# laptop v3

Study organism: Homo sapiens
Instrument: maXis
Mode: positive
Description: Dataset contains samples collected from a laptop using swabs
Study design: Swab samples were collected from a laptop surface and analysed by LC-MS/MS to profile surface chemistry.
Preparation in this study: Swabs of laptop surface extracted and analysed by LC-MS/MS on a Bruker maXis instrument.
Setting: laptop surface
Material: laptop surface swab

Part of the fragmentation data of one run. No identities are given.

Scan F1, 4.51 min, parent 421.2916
79.092; 142
118.131; 140
121.048; 165
121.069; 142
124.014; 150
153.089; 147
175.124; 147
202.065; 145
229.136; 160
277.141; 185
324.127; 187
335.202; 197
361.191; 142
362.227; 157
401.220; 227
419.242; 1000
419.272; 581
421.289; 596

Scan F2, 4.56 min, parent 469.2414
94.079; 127
121.104; 125
135.124; 125
153.025; 129
157.100; 154
169.062; 147
173.101; 243
179.144; 129
193.151; 200
231.131; 162
271.125; 127
300.042; 125
310.233; 132
320.199; 129
373.211; 151
392.123; 132
467.291; 208
469.238; 1000

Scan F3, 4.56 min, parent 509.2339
119.088; 227
123.078; 222
154.092; 144
171.110; 156
184.072; 249
207.099; 213
215.143; 189
227.118; 162
239.149; 178
241.143; 182
307.194; 171
333.181; 193
351.176; 178
433.262; 147
435.275; 322
456.262; 176
507.297; 371
509.231; 1000

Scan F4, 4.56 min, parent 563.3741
107.081; 209
109.062; 177
129.067; 305
153.099; 219
189.093; 179
249.146; 191
251.126; 419
293.173; 261
305.170; 186
339.178; 277
364.220; 275
421.251; 193
447.277; 249
449.290; 221
503.291; 221
505.308; 333
549.367; 209
561.335; 1000

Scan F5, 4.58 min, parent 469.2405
62.933; 91
99.044; 89
109.099; 88
111.085; 175
123.080; 133
144.061; 96
161.140; 92
169.121; 91
177.127; 120
185.013; 123
207.105; 99
207.142; 92
227.141; 89
290.123; 96
454.244; 89
467.239; 105
467.274; 99
469.238; 1000

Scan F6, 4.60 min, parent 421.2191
86.918; 132
97.858; 157
131.087; 314
179.115; 144
209.116; 123
211.092; 509
213.140; 132
217.072; 123
223.075; 130
233.114; 462
233.151; 139
234.118; 177
322.182; 132
361.235; 135
402.298; 170
403.248; 173
419.246; 1000
419.257; 601

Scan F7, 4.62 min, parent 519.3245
119.084; 66
177.090; 59
221.111; 82
233.107; 69
249.143; 61
253.127; 55
257.112; 56
293.180; 56
317.166; 87
335.189; 133
375.251; 79
421.260; 71
461.287; 79
501.317; 136
503.328; 79
504.336; 86
517.302; 217
519.327; 1000

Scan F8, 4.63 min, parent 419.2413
109.103; 81
111.054; 59
145.064; 54
149.095; 48
155.111; 48
171.103; 77
211.094; 73
227.128; 154
230.119; 49
233.081; 52
233.119; 169
237.112; 48
245.132; 68
361.225; 52
401.261; 59
417.218; 56
417.260; 197
419.242; 1000

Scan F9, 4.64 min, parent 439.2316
68.971; 154
117.072; 156
123.086; 162
128.061; 254
149.037; 148
151.037; 173
165.093; 156
190.934; 151
191.151; 151
205.124; 151
211.089; 232
212.123; 184
221.179; 156
295.147; 165
316.085; 156
436.275; 522
437.278; 433
439.230; 1000

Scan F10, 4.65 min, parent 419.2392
107.085; 93
119.086; 83
135.084; 107
156.076; 68
171.078; 73
171.102; 167
192.114; 68
208.080; 67
226.130; 70
227.130; 155
233.111; 88
275.124; 77
289.139; 100
361.226; 162
362.238; 72
417.219; 120
417.261; 179
419.241; 1000

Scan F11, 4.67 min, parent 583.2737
92.904; 253
167.096; 234
211.096; 219
267.151; 222
281.147; 353
301.133; 281
305.168; 228
325.179; 316
364.219; 288
409.169; 228
423.188; 222
426.225; 325
427.227; 213
526.320; 238
580.347; 612
581.281; 350
581.326; 572
583.273; 1000

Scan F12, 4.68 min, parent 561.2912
158.091; 414
187.111; 365
213.113; 389
221.113; 414
227.129; 1000
245.139; 787
249.104; 381
335.229; 463
371.150; 471
403.246; 447
429.256; 377
445.256; 504
447.269; 578
449.272; 377
465.287; 508
545.343; 385
559.271; 369
559.325; 935

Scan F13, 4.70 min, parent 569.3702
107.087; 854
141.088; 573
155.105; 587
165.091; 667
167.071; 614
173.098; 527
177.057; 967
201.094; 527
213.112; 720
267.147; 560
273.178; 640
279.229; 527
333.188; 507
347.189; 680
381.195; 527
567.265; 593
567.321; 1000
567.387; 873

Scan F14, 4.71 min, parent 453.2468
105.071; 213
131.082; 219
135.081; 213
145.063; 324
167.082; 198
209.090; 281
223.096; 219
233.147; 281
233.201; 275
245.076; 299
251.121; 191
267.122; 281
283.087; 225
383.202; 404
433.264; 247
450.250; 318
451.265; 892
453.250; 1000

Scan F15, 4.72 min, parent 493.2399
107.083; 47
137.102; 47
149.091; 65
163.112; 56
167.066; 53
193.118; 106
219.138; 96
223.127; 60
246.102; 46
249.112; 77
249.151; 53
265.147; 64
267.123; 51
277.133; 64
306.141; 56
473.266; 82
491.291; 144
493.239; 1000

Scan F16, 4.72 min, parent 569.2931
109.066; 284
111.081; 242
159.133; 269
165.087; 370
167.071; 295
191.105; 218
197.077; 245
209.115; 236
227.126; 266
251.127; 328
261.110; 328
267.134; 230
323.181; 236
334.169; 242
553.334; 218
566.373; 499
567.323; 275
569.295; 1000

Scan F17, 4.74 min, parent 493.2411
109.060; 112
119.084; 104
127.077; 142
159.115; 141
175.113; 119
223.132; 151
249.113; 137
251.124; 132
264.120; 107
283.090; 102
305.125; 104
347.222; 130
451.390; 125
474.319; 107
477.277; 109
491.252; 256
491.298; 338
493.239; 1000

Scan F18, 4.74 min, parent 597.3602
109.100; 84
133.103; 115
159.123; 93
161.131; 105
211.092; 106
225.117; 81
227.122; 84
249.149; 83
289.153; 81
296.186; 94
353.231; 171
409.255; 151
410.256; 95
594.336; 98
594.380; 90
595.272; 136
595.354; 319
597.359; 1000

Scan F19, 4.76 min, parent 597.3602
107.088; 66
111.081; 79
149.093; 62
181.044; 70
200.100; 71
206.122; 70
267.119; 99
351.223; 62
354.235; 70
379.216; 90
393.220; 70
409.257; 127
421.222; 105
439.219; 67
475.303; 65
551.322; 66
595.355; 118
597.358; 1000

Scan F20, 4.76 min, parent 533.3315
97.100; 530
104.110; 521
107.082; 419
157.083; 369
184.070; 1000
191.106; 461
203.141; 438
205.078; 410
227.126; 705
333.199; 553
347.220; 525
377.203; 382
379.209; 493
387.231; 410
393.231; 590
394.232; 627
517.312; 594
531.291; 682

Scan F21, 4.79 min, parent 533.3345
109.065; 471
121.101; 392
125.097; 397
133.098; 434
145.096; 455
184.070; 704
191.100; 434
223.093; 418
265.158; 450
267.163; 608
293.162; 445
335.209; 550
377.224; 460
391.199; 439
393.227; 408
477.274; 434
531.286; 1000
531.335; 831

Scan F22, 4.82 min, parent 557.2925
109.064; 556
131.078; 444
137.095; 419
141.091; 531
153.089; 481
183.108; 513
224.128; 450
227.127; 419
231.121; 538
273.141; 581
277.178; 469
317.162; 562
318.213; 481
319.188; 500
369.211; 519
377.204; 406
555.295; 775
557.301; 1000

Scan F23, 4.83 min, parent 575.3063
107.083; 312
145.095; 312
171.100; 436
191.108; 316
193.119; 331
217.128; 327
227.127; 970
228.132; 353
267.155; 327
293.180; 327
415.236; 387
417.225; 320
463.268; 492
503.346; 323
557.369; 327
573.297; 1000
573.339; 695
575.313; 834

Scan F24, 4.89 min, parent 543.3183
93.069; 536
99.043; 686
105.070; 614
109.103; 1000
123.079; 707
161.105; 636
173.130; 650
193.122; 586
207.097; 614
209.153; 600
213.111; 493
249.110; 614
249.148; 571
251.166; 622
319.184; 821
365.128; 507
431.273; 836
541.322; 979

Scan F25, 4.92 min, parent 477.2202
145.099; 86
224.167; 123
246.140; 81
261.113; 96
264.170; 72
289.154; 131
290.155; 90
293.135; 71
317.172; 230
333.179; 153
335.194; 73
361.172; 77
405.199; 805
406.206; 219
433.270; 81
475.214; 77
475.294; 253
477.221; 1000

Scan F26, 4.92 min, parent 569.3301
119.084; 149
125.096; 205
133.103; 160
149.093; 169
161.094; 156
163.110; 229
169.082; 158
171.103; 251
227.126; 328
349.199; 163
381.222; 213
382.225; 171
401.212; 189
409.216; 358
457.259; 152
567.348; 369
567.399; 151
569.326; 1000

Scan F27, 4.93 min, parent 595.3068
107.091; 420
125.096; 632
167.106; 390
171.104; 368
207.103; 372
209.083; 450
267.123; 420
289.143; 364
291.194; 385
351.214; 667
352.205; 346
377.189; 619
381.121; 359
407.206; 403
407.235; 394
592.363; 463
592.447; 390
593.344; 1000

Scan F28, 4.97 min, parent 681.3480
121.066; 145
125.096; 134
128.062; 174
131.085; 137
181.119; 122
184.077; 234
187.116; 163
209.082; 130
211.095; 373
249.113; 174
325.144; 144
335.199; 142
437.214; 154
493.246; 281
678.431; 174
679.336; 192
679.455; 284
681.344; 1000

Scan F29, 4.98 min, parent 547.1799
109.104; 430
149.094; 365
153.095; 525
191.107; 555
193.119; 775
211.082; 410
215.142; 380
247.127; 375
309.170; 400
333.201; 775
361.198; 635
363.219; 360
431.275; 1000
447.263; 525
531.336; 360
532.286; 390
545.340; 939
547.174; 980

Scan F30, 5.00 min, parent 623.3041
123.079; 67
143.084; 64
167.106; 67
171.038; 66
209.079; 302
211.094; 78
225.080; 54
227.128; 71
292.205; 58
423.253; 59
435.202; 204
436.203; 73
437.214; 182
438.207; 69
619.379; 97
620.392; 53
621.358; 163
623.306; 1000

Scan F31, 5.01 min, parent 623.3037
125.096; 177
131.087; 202
197.122; 151
209.078; 396
245.065; 143
379.225; 169
413.217; 180
423.199; 149
435.211; 290
463.187; 143
605.351; 157
619.354; 194
620.293; 157
620.378; 171
621.281; 200
621.323; 149
621.385; 561
623.302; 1000

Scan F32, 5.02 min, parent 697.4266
147.082; 317
161.096; 164
184.071; 228
193.122; 225
211.093; 182
263.130; 199
403.216; 164
425.223; 168
433.072; 162
509.332; 350
510.322; 182
679.385; 182
694.384; 168
694.440; 254
694.495; 160
695.382; 282
695.398; 466
697.430; 1000

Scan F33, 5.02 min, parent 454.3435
109.074; 721
132.087; 386
158.083; 354
161.106; 361
165.188; 392
168.055; 551
173.099; 399
186.130; 348
211.130; 424
215.158; 348
229.073; 392
299.213; 354
302.182; 335
307.150; 443
381.185; 1000
409.351; 430
410.344; 348
451.301; 399

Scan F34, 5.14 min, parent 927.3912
105.070; 493
117.068; 284
146.105; 356
147.082; 294
155.085; 288
195.097; 291
223.134; 284
305.195; 329
419.246; 291
425.233; 370
477.280; 428
536.322; 291
617.349; 325
747.303; 308
867.362; 390
923.574; 288
925.504; 373
927.385; 1000

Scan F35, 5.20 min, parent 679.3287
107.085; 282
109.066; 160
151.072; 139
184.069; 229
194.127; 144
211.097; 222
227.132; 176
265.097; 141
317.161; 137
321.194; 137
334.209; 146
415.226; 169
491.221; 203
622.392; 178
675.371; 183
676.370; 180
677.394; 403
679.327; 1000

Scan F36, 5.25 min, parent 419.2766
52.031; 41
95.102; 39
103.958; 36
111.079; 68
173.124; 33
175.150; 44
187.082; 35
212.062; 38
235.174; 34
243.210; 34
284.105; 37
296.769; 41
334.780; 38
361.229; 43
375.166; 34
401.262; 43
417.257; 111
419.274; 1000

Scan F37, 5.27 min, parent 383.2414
95.023; 144
99.048; 171
106.081; 147
109.028; 147
111.085; 133
136.054; 139
147.087; 149
159.056; 149
160.121; 141
165.090; 1000
166.097; 181
177.123; 147
177.146; 133
191.148; 200
245.137; 163
263.200; 171
291.203; 205
381.220; 181

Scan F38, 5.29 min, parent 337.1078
71.949; 73
78.894; 74
105.036; 139
106.043; 77
124.074; 66
125.110; 79
147.082; 67
147.125; 73
151.105; 69
157.096; 69
161.991; 123
164.986; 72
171.119; 72
188.040; 66
198.016; 67
201.111; 66
205.141; 86
337.105; 1000

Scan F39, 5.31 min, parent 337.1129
91.054; 585
107.052; 638
138.175; 617
145.101; 542
149.061; 628
149.995; 521
160.993; 1000
167.010; 596
167.087; 542
171.118; 659
173.143; 511
179.038; 585
183.116; 617
197.996; 596
201.041; 553
215.024; 575
270.101; 606
331.152; 521

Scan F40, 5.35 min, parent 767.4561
173.130; 45
209.153; 51
251.123; 44
281.136; 45
353.230; 74
410.264; 49
421.214; 73
437.216; 135
511.343; 51
579.351; 145
580.349; 55
581.353; 47
649.333; 53
749.450; 73
765.357; 47
765.378; 46
765.427; 87
767.452; 1000

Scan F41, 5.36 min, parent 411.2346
91.054; 112
97.108; 141
107.046; 106
122.097; 114
123.012; 110
126.844; 100
133.102; 120
136.049; 137
149.102; 108
173.004; 112
176.120; 114
184.075; 116
195.112; 106
213.155; 120
257.981; 116
291.163; 108
409.213; 116
411.231; 1000

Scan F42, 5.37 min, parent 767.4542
123.079; 70
125.095; 84
211.091; 115
217.131; 64
227.129; 182
250.140; 59
251.125; 87
291.195; 70
353.227; 70
411.234; 188
437.211; 89
457.246; 71
579.342; 158
580.354; 143
749.456; 76
763.464; 68
765.444; 72
767.451; 1000

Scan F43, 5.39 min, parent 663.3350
105.072; 133
109.102; 132
125.094; 157
143.079; 123
145.099; 136
185.081; 136
193.118; 139
227.125; 289
249.109; 311
250.116; 150
267.118; 172
337.110; 223
349.199; 285
437.222; 172
475.226; 357
660.378; 130
661.397; 265
663.336; 1000

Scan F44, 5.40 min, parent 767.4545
109.101; 129
125.093; 139
145.100; 132
153.090; 132
227.127; 206
229.142; 157
291.157; 132
301.180; 152
347.175; 185
361.232; 157
381.222; 130
453.256; 160
456.234; 137
579.347; 163
581.329; 134
763.407; 142
765.433; 304
767.454; 1000

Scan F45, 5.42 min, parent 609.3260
119.083; 175
157.105; 258
211.090; 192
227.126; 182
231.107; 232
265.137; 332
267.119; 166
325.144; 175
365.128; 211
401.239; 185
421.221; 339
423.224; 166
450.239; 187
453.231; 180
493.229; 187
494.256; 180
607.365; 393
609.326; 1000

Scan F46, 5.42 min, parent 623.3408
95.087; 173
107.081; 166
209.116; 157
227.127; 277
259.128; 155
283.154; 173
307.200; 164
309.168; 168
337.109; 168
415.238; 146
421.250; 173
435.230; 314
437.219; 228
620.384; 429
620.416; 246
621.371; 400
621.379; 296
623.338; 1000

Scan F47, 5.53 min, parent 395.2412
93.073; 103
97.067; 120
106.069; 160
119.083; 139
123.041; 113
153.001; 124
167.068; 265
169.049; 107
175.011; 105
175.114; 105
227.061; 105
274.222; 160
282.165; 105
296.297; 1000
377.211; 113
379.307; 187
393.255; 149
395.241; 475

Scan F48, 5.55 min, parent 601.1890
95.086; 427
105.074; 437
119.082; 427
173.116; 510
191.112; 562
251.126; 458
281.105; 463
317.208; 427
337.094; 453
347.189; 552
391.218; 406
403.249; 437
415.244; 437
503.295; 437
545.351; 458
598.353; 453
599.366; 1000
601.184; 896

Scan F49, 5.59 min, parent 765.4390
107.088; 112
207.125; 125
227.128; 134
237.105; 103
271.163; 108
293.213; 135
325.208; 110
351.215; 242
353.234; 132
361.199; 124
437.210; 235
459.249; 138
577.338; 186
578.339; 155
579.355; 120
762.419; 153
763.423; 273
765.439; 1000

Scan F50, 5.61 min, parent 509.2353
105.071; 114
119.083; 82
125.061; 78
184.075; 98
209.110; 95
251.121; 98
293.173; 91
295.310; 127
307.159; 175
321.207; 83
335.217; 90
365.197; 191
437.215; 519
438.216; 180
507.302; 102
507.309; 82
507.333; 155
509.237; 1000

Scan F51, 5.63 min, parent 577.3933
105.033; 136
135.049; 102
155.103; 118
157.100; 104
248.135; 107
289.180; 124
293.209; 118
307.094; 236
309.165; 136
331.183; 99
361.197; 110
393.227; 100
401.239; 102
405.234; 136
417.234; 103
476.253; 106
575.336; 330
577.393; 1000

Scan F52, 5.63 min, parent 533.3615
49.025; 43
193.094; 48
219.152; 59
248.169; 51
261.115; 49
269.089; 45
287.143; 43
315.158; 53
321.189; 43
347.220; 50
357.248; 50
359.254; 62
433.204; 62
515.392; 62
530.344; 45
531.296; 85
531.365; 271
533.369; 1000

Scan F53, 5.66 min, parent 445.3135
106.073; 61
121.062; 84
125.057; 69
135.084; 69
167.087; 60
175.066; 61
179.102; 60
186.136; 62
192.092; 80
217.116; 64
240.233; 75
247.130; 61
255.115; 69
279.246; 70
345.263; 62
383.162; 82
443.248; 82
445.313; 1000

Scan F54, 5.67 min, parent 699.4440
107.083; 34
193.124; 36
195.119; 35
203.103; 34
227.129; 43
279.162; 38
377.204; 44
393.256; 34
433.270; 33
475.267; 32
501.267; 36
511.335; 79
512.336; 61
558.776; 31
620.323; 32
681.430; 63
697.421; 92
699.445; 1000

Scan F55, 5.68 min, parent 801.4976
167.096; 98
177.127; 116
195.101; 98
202.074; 97
263.082; 150
293.209; 112
333.199; 153
349.189; 105
351.209; 92
375.212; 99
437.241; 111
457.223; 126
509.320; 109
544.387; 105
787.476; 101
798.431; 151
799.404; 118
801.498; 1000

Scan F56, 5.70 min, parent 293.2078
107.084; 182
111.121; 106
119.023; 127
119.084; 173
135.118; 109
135.141; 113
143.100; 113
149.025; 113
161.000; 118
173.138; 106
181.159; 122
229.829; 113
235.169; 111
249.132; 132
275.197; 231
277.225; 199
291.190; 143
293.210; 1000

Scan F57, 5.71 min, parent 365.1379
75.044; 58
89.007; 64
97.063; 56
105.034; 98
106.032; 53
135.125; 67
147.084; 70
151.041; 59
151.066; 55
177.087; 54
212.083; 54
213.972; 59
217.146; 59
247.171; 64
248.865; 65
322.045; 64
351.319; 70
365.136; 1000

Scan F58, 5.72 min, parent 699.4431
151.125; 59
163.072; 124
171.103; 102
245.139; 62
275.154; 66
292.200; 65
357.148; 90
361.202; 89
361.227; 92
365.137; 91
366.140; 85
485.284; 82
511.343; 197
513.315; 79
587.350; 89
696.427; 80
697.437; 134
699.442; 1000

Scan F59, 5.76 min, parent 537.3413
109.100; 135
165.091; 106
171.121; 137
177.126; 123
204.141; 98
239.120; 125
245.134; 153
265.137; 206
267.157; 165
275.194; 140
291.214; 129
329.235; 118
349.231; 122
495.313; 115
534.327; 103
534.386; 134
535.323; 179
537.340; 1000

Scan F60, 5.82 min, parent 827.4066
165.086; 130
184.080; 144
332.331; 158
345.209; 140
365.140; 361
399.179; 257
413.173; 130
483.304; 128
485.329; 121
486.320; 156
487.301; 154
501.275; 135
515.313; 142
525.227; 147
536.345; 128
825.485; 233
825.549; 196
827.404; 1000
